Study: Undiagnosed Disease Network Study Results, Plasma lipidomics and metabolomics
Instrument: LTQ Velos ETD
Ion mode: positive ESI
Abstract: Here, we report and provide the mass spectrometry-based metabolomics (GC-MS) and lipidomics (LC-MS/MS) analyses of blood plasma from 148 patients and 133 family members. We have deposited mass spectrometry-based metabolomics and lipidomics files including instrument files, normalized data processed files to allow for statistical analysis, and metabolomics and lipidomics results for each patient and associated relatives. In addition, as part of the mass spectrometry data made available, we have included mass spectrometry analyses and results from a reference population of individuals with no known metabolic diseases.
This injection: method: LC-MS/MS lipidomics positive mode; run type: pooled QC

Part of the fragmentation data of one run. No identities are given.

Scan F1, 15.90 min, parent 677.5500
184.0739 100; 185.0775 26; 186.0781 11

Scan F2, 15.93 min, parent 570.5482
121.1618 4; 123.1115 5; 135.1194 9; 149.1286 5; 151.1857 3; 153.1357 3; 163.1596 3; 207.2574 4; 225.2166 49; 254.2963 20; 271.3249 7; 272.3188 100; 283.2984 2; 311.3457 6; 328.3674 15; 371.2806 2; 496.5881 13; 514.4628 7; 552.5906 4; 553.4778 15

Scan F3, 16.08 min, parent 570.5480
121.1084 5; 135.1127 10; 137.1685 5; 149.1130 5; 153.1060 3; 163.2076 2; 207.2388 4; 225.1876 46; 254.2883 19; 271.2777 6; 272.3189 100; 283.1277 2; 328.3720 13; 514.5969 3; 553.4131 4

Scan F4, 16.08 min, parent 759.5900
123.0424 6; 183.8816 5; 184.0740 100; 185.0762 9; 185.8777 7; 221.0872 5; 226.9507 5; 281.0525 7; 282.0509 8; 297.0434 5; 299.0626 9; 342.0262 6; 355.0732 8; 357.6836 6; 415.0383 6; 447.7337 6; 527.2692 6; 640.4494 7; 655.9193 5; 731.3707 6; 748.6770 6

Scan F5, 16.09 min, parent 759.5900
184.1273 36; 224.9659 15; 281.0151 81; 282.0853 34; 299.0931 23; 343.2675 17; 355.2544 15; 356.2290 15; 383.2159 19; 399.1596 14; 429.0491 31; 430.0704 40; 469.4310 14; 503.1587 34; 504.1997 69; 505.2291 27; 513.1094 20; 529.2775 20; 555.2803 16; 571.1021 27; 572.8599 23; 574.7300 22; 627.3594 16; 629.3555 57; 635.5983 57; 647.4197 19; 671.3994 32; 697.6038 20; 698.8300 16; 699.6393 55; 700.5070 54; 701.4601 39; 715.2531 15; 724.5670 16; 741.5644 100; 742.5186 46

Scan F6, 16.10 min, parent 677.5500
184.0497 100; 185.0336 33; 186.0157 13; 658.6719 3; 659.5587 15

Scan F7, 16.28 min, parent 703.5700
184.0856 100; 185.0583 20; 186.0444 5; 684.5892 10; 685.6110 6

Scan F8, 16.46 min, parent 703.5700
184.0650 100; 185.0610 25; 186.0664 7; 645.5170 2; 671.4934 2; 684.6680 7; 685.6110 12

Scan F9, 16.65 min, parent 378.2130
85.0662 10; 97.1314 27; 99.0842 41; 101.1178 12; 113.1477 21; 115.0635 36; 123.1538 20; 127.1331 5; 139.0244 9; 141.1499 24; 142.1067 7; 157.1590 32; 159.1825 7; 181.1924 5; 185.1878 5; 195.0702 16; 195.9818 7; 199.1715 4; 248.2031 23; 280.1532 5; 289.3071 5; 290.3196 8; 302.2540 4; 304.2047 5; 311.2706 6; 318.1554 22; 319.2158 4; 327.2409 8; 332.3111 5; 334.4100 5; 336.1929 7; 341.9149 9; 343.2121 25; 360.3737 100; 361.2162 88; 369.4426 14

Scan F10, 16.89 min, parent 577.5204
121.1360 2; 135.0636 3; 137.1659 2; 149.1342 3; 151.1465 2; 153.1106 2; 163.0976 1; 165.1550 2; 177.1332 1; 191.2406 1; 205.2046 1; 219.2554 1; 221.1645 2; 237.1904 8; 239.2154 12; 247.2502 5; 265.2374 25; 267.2214 5; 293.3444 1; 297.3345 1; 303.3092 1; 313.3601 1; 321.2960 5; 323.3134 1; 419.2959 1; 463.2280 1; 503.5584 5; 517.3253 1; 519.3894 1; 521.5738 1; 542.2780 1; 558.5011 1; 559.4312 7; 560.3374 1; 569.0742 4; 577.5247 100

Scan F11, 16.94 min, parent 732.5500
184.0262 100; 185.0142 26; 186.0385 9; 591.5170 10; 714.6498 3; 715.5476 8; 732.5499 5

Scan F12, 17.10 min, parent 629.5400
203.1348 4; 204.1507 3; 269.2122 7; 270.2021 7; 341.3539 91; 342.2902 100; 343.2330 17; 344.1972 2; 396.2885 2

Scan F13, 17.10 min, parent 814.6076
95.0852 2; 146.9823 45; 184.0738 50; 185.0782 3; 427.2251 3; 513.2415 6; 609.4903 23; 631.4709 100; 755.4648 13

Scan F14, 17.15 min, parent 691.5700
125.0001 4; 184.0739 100; 185.0775 26; 186.0782 11

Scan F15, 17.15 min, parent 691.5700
184.0789 100; 185.0665 29; 186.0565 10; 593.6270 3; 672.5909 6; 673.6027 12

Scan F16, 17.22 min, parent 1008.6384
264.2572 3; 502.4973 3; 504.6553 4; 520.5598 5; 521.5701 5; 522.6644 3; 627.5762 77; 668.6172 4; 684.7427 3; 828.7750 6; 846.8501 4; 887.4891 5; 923.6612 2; 934.6057 2; 947.5837 12; 948.5852 100; 950.5591 3; 990.6746 10; 991.7220 5

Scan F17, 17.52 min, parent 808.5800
184.0213 100; 185.0130 16; 624.5536 3; 747.5940 5; 748.5723 24; 749.5998 4

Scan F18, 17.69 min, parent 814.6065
95.0856 7; 97.1022 2; 104.1073 4; 105.0702 3; 109.1020 3; 119.0756 2; 119.0860 4; 125.0005 4; 133.1019 4; 150.8918 3; 184.0738 100; 198.0894 3; 220.0436 3; 271.9208 2; 289.3256 2; 319.1938 4; 341.3056 15; 342.3092 13; 343.3121 6; 348.2779 2; 375.2839 3; 466.8260 2; 502.3317 26; 503.3327 11; 504.3410 5; 524.3107 4; 628.5497 4; 629.5454 22; 673.5112 4; 675.6378 2; 697.9217 2; 796.5787 5; 814.6000 20

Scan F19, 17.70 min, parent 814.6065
184.1285 2; 502.3821 4; 503.4966 3; 544.4037 2; 627.6700 10; 628.6595 17; 629.6200 100; 672.9963 3; 673.6906 16; 674.7597 3; 754.7209 3; 755.6193 5; 756.6742 25; 779.6306 3; 796.8839 3; 797.7003 3

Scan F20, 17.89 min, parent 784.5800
184.0639 100; 185.0488 17; 186.0998 3; 724.4969 13; 725.5060 10

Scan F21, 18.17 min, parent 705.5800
184.0755 100; 185.0560 27; 186.0537 9; 686.6458 6; 687.6268 14

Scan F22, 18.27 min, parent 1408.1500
685.6531 2; 686.6854 3; 703.7469 87; 704.6396 100; 705.6017 21; 717.6915 3; 718.6874 4; 886.7919 55; 887.7498 75; 888.6781 20

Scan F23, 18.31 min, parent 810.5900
125.0002 4; 184.0739 100; 185.0775 28; 186.0782 20; 187.0816 3

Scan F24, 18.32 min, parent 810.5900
184.0709 100; 185.0321 32; 186.0149 19; 187.0295 3

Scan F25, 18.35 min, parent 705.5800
184.0863 100; 185.0908 24; 186.0661 7; 686.5881 6; 687.6766 10

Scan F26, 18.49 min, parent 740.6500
184.0434 100; 185.0359 26; 186.0328 6; 599.6157 6; 681.5657 3; 710.7990 12; 721.7299 4; 722.7141 13; 740.6578 7

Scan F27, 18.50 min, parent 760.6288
146.9823 11; 184.0740 12; 185.0776 3; 537.5720 3; 555.5831 2; 577.5646 100; 578.5681 13; 701.5579 49; 702.5625 7; 760.6315 4

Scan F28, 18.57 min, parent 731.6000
184.0738 100; 185.0775 25; 186.0782 10; 237.0800 5

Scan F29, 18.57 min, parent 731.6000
184.0634 100; 185.0651 31; 186.0464 11; 237.1649 3; 682.1896 32; 713.6446 15

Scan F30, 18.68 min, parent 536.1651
147.0662 12; 149.0454 61; 167.0559 10; 221.0853 15; 223.0644 11; 225.0438 6; 239.0958 5; 281.0519 100; 299.0627 84; 326.9669 15; 341.0192 14; 344.9776 28; 355.0716 4; 359.0297 13; 415.0381 40

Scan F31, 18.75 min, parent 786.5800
125.0002 4; 164.0086 3; 184.0739 100; 185.0774 39; 186.0782 36; 187.0816 7; 623.5062 2; 645.4868 9

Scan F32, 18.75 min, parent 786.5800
184.0309 100; 185.0404 44; 186.0199 37; 186.9946 7; 645.4819 35; 663.5135 3; 743.4554 43

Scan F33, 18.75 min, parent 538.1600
147.0660 18; 149.0453 93; 150.0442 12; 151.0418 23; 167.0559 12; 169.0533 4; 207.0319 2; 221.0851 19; 222.0868 4; 223.0660 15; 224.0645 4; 225.0600 7; 226.0450 2; 239.0956 7; 281.0518 92; 282.0520 38; 283.0490 100; 299.0624 75; 300.0625 31; 301.0601 81; 326.9644 6; 327.9687 3; 328.9635 15; 341.0190 7; 342.0200 6; 343.0175 20; 344.9779 11; 345.9779 10; 346.9749 29; 359.0291 5; 360.0280 5; 361.0276 19; 415.0361 15; 416.0386 15; 417.0359 98; 505.1088 6

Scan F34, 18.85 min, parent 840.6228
478.3698 8; 502.4485 17; 504.4070 5; 526.3712 2; 552.3389 3; 584.1870 8; 655.6061 90; 780.5784 25; 781.6594 7; 782.6231 100; 785.6719 3; 805.4734 2; 808.6465 7

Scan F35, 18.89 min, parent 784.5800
184.0377 100; 185.0168 23; 186.0895 5; 600.6117 2; 723.5855 4; 724.6356 21; 725.5547 6

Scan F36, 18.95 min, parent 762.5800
125.0002 3; 184.0738 100; 185.0774 44; 186.0782 46; 187.0815 11

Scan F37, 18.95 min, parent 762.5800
184.0604 100; 185.0499 47; 186.0582 47; 187.0777 10

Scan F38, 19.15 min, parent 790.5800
184.0639 100; 478.3718 2; 480.4990 3; 502.4736 3; 504.3954 2; 550.4263 14; 605.6188 34; 649.6334 19; 650.6898 3; 662.6505 5

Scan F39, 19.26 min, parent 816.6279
184.0655 100; 502.3509 6; 503.3827 2; 504.3976 6; 505.3798 4; 506.3555 3; 526.4079 2; 550.3897 15; 631.6184 18; 633.6112 2; 675.0508 20; 675.6528 21; 756.5868 3; 757.5558 14; 758.7336 11; 773.6191 3; 798.7991 3

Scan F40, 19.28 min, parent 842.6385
111.9513 2; 146.9820 41; 147.0935 2; 184.0741 36; 293.2621 2; 333.0445 2; 421.0274 2; 513.2413 6; 605.3811 3; 637.5192 18; 652.2087 2; 659.5023 100; 673.7427 2; 744.8643 2; 783.4927 12; 784.4246 2
